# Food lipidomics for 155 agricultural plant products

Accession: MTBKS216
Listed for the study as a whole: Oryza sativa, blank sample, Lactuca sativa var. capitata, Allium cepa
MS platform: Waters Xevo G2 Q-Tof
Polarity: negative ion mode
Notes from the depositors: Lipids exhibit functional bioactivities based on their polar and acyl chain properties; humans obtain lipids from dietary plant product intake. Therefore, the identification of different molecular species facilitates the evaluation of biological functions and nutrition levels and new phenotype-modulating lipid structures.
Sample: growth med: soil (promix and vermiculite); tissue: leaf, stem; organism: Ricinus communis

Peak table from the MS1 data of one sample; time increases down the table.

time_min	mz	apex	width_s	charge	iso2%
5.14	824.5436	2.5e2	4	-	-
5.14	320.7235	2.2e2	2	-	-
5.14	749.5967	6.0e2	2	1	-
5.14	763.6217	5.5e2	2	-	-
5.14	849.5968	4.3e2	3	-	-
5.14	674.4878	2.1e2	2	-	-
5.15	775.6145	5.6e2	3	-	-
5.15	890.5711	2.4e2	2	-	-
5.15	986.5228	2.2e2	4	-	-
5.15	758.5819	5.9e2	2	-	-
5.15	869.6149	5.5e2	3	-	-
5.15	952.5236	4.0e2	2	-	-
5.15	801.5731	4.0e2	2	-	-
5.15	698.4793	3.3e2	3	-	-
5.15	107.0247	3.2e2	1	-	-
5.15	902.5715	2.0e2	3	-	-
5.16	142.8857	4.5e2	2	-	-
5.16	757.5910	4.3e2	4	-	-
5.16	698.4937	3.8e2	1	-	-
5.16	121.0406	2.3e2	3	-	-
5.16	856.6528	6.6e2	5	1	-
5.16	803.6411	4.5e2	2	-	-
5.16	747.5449	4.0e2	2	-	-
5.16	803.5452	3.8e2	2	-	-
5.16	873.6280	2.7e2	2	-	-
5.16	972.7040	4.0e2	4	-	-
5.16	870.6094	3.3e2	2	-	-
5.18	219.8437	4.0e2	5	-	-
5.19	1008.5416	7.1e2	5	-	-
5.19	1013.5622	6.9e2	12	1	-
5.19	200.8637	4.6e2	9	-	-
5.19	1076.5939	2.9e2	10	-	-
5.19	395.3914	2.8e2	5	-	-
5.21	993.5358	5.3e2	12	-	-
5.23	199.8058	7.7e2	7	-	-
5.23	1056.5836	5.6e2	12	-	-
5.23	1033.5781	3.2e2	8	-	-
5.25	1028.4368	7.6e2	7	-	-
5.25	985.5453	7.4e2	10	1	-
5.25	1038.4649	6.4e2	9	-	-
5.25	936.5346	6.1e2	9	-	-
5.25	967.5277	6.1e2	9	-	-
5.25	221.8430	5.1e2	9	-	-
5.25	1045.5810	4.0e2	8	-	-
5.25	983.5411	3.7e2	11	-	-
5.25	1016.5688	3.4e2	5	-	-
5.25	1084.4061	3.0e2	7	-	-
5.28	219.8464	6.2e2	9	-	-
5.28	961.5392	5.9e2	9	-	-
5.28	1049.5280	5.8e2	6	-	-
5.28	960.5677	5.3e2	6	-	-
5.28	136.8915	5.3e2	8	-	-
5.28	1073.3704	5.2e2	8	-	-
5.28	1074.6160	4.3e2	6	-	-
5.28	1029.5756	2.8e2	8	1	-
5.28	322.7140	2.8e2	8	-	-
5.31	1007.5477	8.4e2	4	-	-
5.33	518.4350	8.2e2	6	-	-
5.33	995.5427	6.5e2	10	-	-
5.33	881.6593	5.6e2	8	-	-
5.33	784.5852	2.1e2	6	-	-
5.33	1042.5883	2.0e2	6	-	-
5.35	941.6617	3.6e2	3	-	-
5.35	797.6004	3.0e2	7	-	-
5.35	134.8943	2.6e2	3	-	-
5.35	698.4909	2.6e2	4	-	-
5.35	1241.7890	2.6e2	7	-	-
5.36	988.7240	3.1e2	4	-	-
5.36	107.0242	2.4e2	8	-	-
5.37	815.5980	7.0e2	6	-	-
5.37	804.5758	4.6e2	3	-	-
5.37	832.6165	3.5e2	11	-	-
5.37	884.5529	3.4e2	3	-	-
5.38	127.0537	4.0e2	2	-	-
5.38	800.5440	4.0e2	7	-	-
5.38	137.0104	2.9e2	3	-	-
5.38	739.6309	2.4e2	2	-	-
5.38	134.0343	2.3e2	2	-	-
5.39	780.6224	4.5e2	2	-	-
5.39	656.6107	2.6e2	4	-	-
5.39	841.6031	2.3e2	4	-	-
5.39	752.5750	2.2e2	2	-	-
5.39	655.6283	6.3e2	3	-	-
5.39	856.6135	4.8e2	2	-	-
5.39	812.6124	4.2e2	1	-	-
5.39	882.6274	3.5e2	1	-	-
5.39	842.5924	3.3e2	4	-	-
5.39	781.6014	2.6e2	3	-	-
5.39	744.6105	2.3e2	2	-	-
5.40	869.6206	6.4e2	3	-	-
5.40	830.5987	5.9e2	3	-	-
5.40	1014.5480	5.0e2	6	-	-
5.40	987.5149	3.6e2	5	-	-
5.40	778.6357	3.1e2	3	-	-
5.40	324.7175	2.2e2	4	-	-
5.41	1004.5005	3.3e2	3	-	-
5.42	956.5507	5.3e2	9	-	-
5.42	900.6861	3.0e2	4	-	-
5.42	843.6035	2.9e2	7	-	-
5.42	767.6129	2.5e2	2	-	-
5.43	828.5923	8.8e2	4	-	-
5.43	696.4717	8.3e2	7	-	-
5.43	796.5772	6.5e2	6	-	-
5.43	761.6339	6.3e2	6	-	-
5.43	826.5945	5.2e2	4	-	-
5.43	713.6232	4.2e2	6	-	-
5.43	142.8818	3.9e2	27	-	-
5.43	744.6349	3.8e2	4	-	-
5.43	942.6027	3.4e2	4	-	-
5.43	925.6650	2.1e2	4	-	-
5.44	698.6327	8.4e2	4	-	-
5.44	826.5726	7.1e2	7	-	-
5.44	773.5949	7.0e2	4	-	-
5.44	864.6377	6.6e2	4	-	-
5.44	827.6088	3.4e2	7	-	-
5.44	134.0374	3.3e2	4	-	-
5.44	148.0485	2.8e2	5	-	-
5.44	737.6039	2.7e2	4	-	-
5.45	666.6109	8.4e2	3	1	-
5.45	938.6592	8.3e2	4	-	-
5.45	468.4500	8.2e2	4	-	-
5.45	804.5942	6.2e2	6	-	-
5.45	106.0386	2.4e2	7	-	-
5.47	734.6068	8.2e2	5	1	-
5.47	909.6813	6.1e2	4	-	-
5.47	891.7056	5.2e2	4	-	-
5.47	795.5958	4.4e2	5	-	-
5.47	699.5138	3.8e2	4	-	-
5.47	907.6900	2.7e2	5	-	-
5.48	795.5836	5.3e2	6	-	-
5.49	199.8075	4.0e2	6	-	-
5.49	986.6509	2.7e2	8	-	-
5.49	125.0314	2.6e2	9	-	-
5.50	955.6565	6.3e2	10	-	-
5.51	695.4456	6.1e2	6	-	-
5.51	998.5658	5.6e2	6	-	-
5.53	1037.5473	3.6e2	6	-	-
5.53	1002.5716	3.1e2	9	-	-
5.55	988.5681	8.5e2	6	-	-
5.55	1006.5347	7.9e2	7	-	-
5.55	1004.5469	7.6e2	8	-	-
5.55	931.5144	5.6e2	7	-	-
5.55	961.5549	5.4e2	7	-	-
5.55	195.8112	5.2e2	11	-	-
5.55	981.5694	4.9e2	8	-	-
5.57	1003.5679	8.0e2	5	-	-
5.57	995.5670	6.8e2	9	-	-
5.57	711.3007	4.8e2	6	-	-
5.57	991.5090	3.6e2	8	-	-
5.57	1011.5807	2.9e2	6	-	-
5.57	1018.5625	2.5e2	6	-	-
5.60	615.4802	3.1e2	6	-	-
5.60	144.9238	2.9e2	7	-	-
5.62	697.4943	6.4e2	15	-	-
5.62	199.8046	3.8e2	6	-	-
5.63	197.8104	7.1e2	11	-	-
5.63	695.4761	6.3e2	9	-	-
5.63	101.9346	2.1e2	11	-	-
5.65	870.6237	8.4e2	8	-	-
5.65	697.4808	6.3e2	12	-	-
5.65	685.6216	6.2e2	6	-	-
5.65	673.4956	5.9e2	5	-	-
5.65	896.6642	4.2e2	11	-	-
5.65	674.5900	3.6e2	8	-	-
5.65	951.5143	3.5e2	6	-	-
5.67	672.4632	5.3e2	7	-	-
5.67	748.6288	3.6e2	6	-	-
5.67	124.0516	2.5e2	9	-	-
5.67	804.5704	2.2e2	11	-	-
5.67	802.5440	2.0e2	9	-	-
5.68	299.2031	5.8e2	9	-	-
5.68	764.6622	4.9e2	6	-	-
5.68	953.6825	2.3e2	6	-	-
5.68	903.6717	2.2e2	4	-	-
5.70	860.4751	2.5e2	3	-	-
5.71	121.0450	3.2e2	8	-	-
5.71	123.0565	2.4e2	19	-	-
5.72	1079.7430	8.8e2	5	1	-
5.72	778.6070	7.2e2	5	-	-
5.72	197.8058	6.2e2	2	-	-
5.72	895.6549	4.1e2	5	-	-
5.72	1029.7278	2.2e2	3	-	-
5.72	481.4649	7.2e2	2	-	-
5.72	833.6638	4.9e2	2	-	-
5.72	320.7161	4.6e2	3	-	-
5.72	482.4635	3.9e2	3	-	-
5.72	694.4629	3.7e2	3	-	-
5.72	954.5052	3.2e2	8	-	-
5.72	1025.7342	2.5e2	5	-	-
5.73	939.5521	7.0e2	2	-	-
5.73	801.5422	4.7e2	3	-	-
5.73	802.5715	3.7e2	6	-	-
5.73	845.6952	3.1e2	7	-	-
5.73	136.0511	2.0e2	5	-	-
5.74	797.6095	7.2e2	3	-	-
5.74	809.6051	2.8e2	5	-	-
5.74	130.0412	3.1e2	5	-	-
5.74	930.7379	2.9e2	4	-	-
5.74	1002.7301	2.3e2	5	-	-
5.75	984.7030	5.8e2	7	-	-
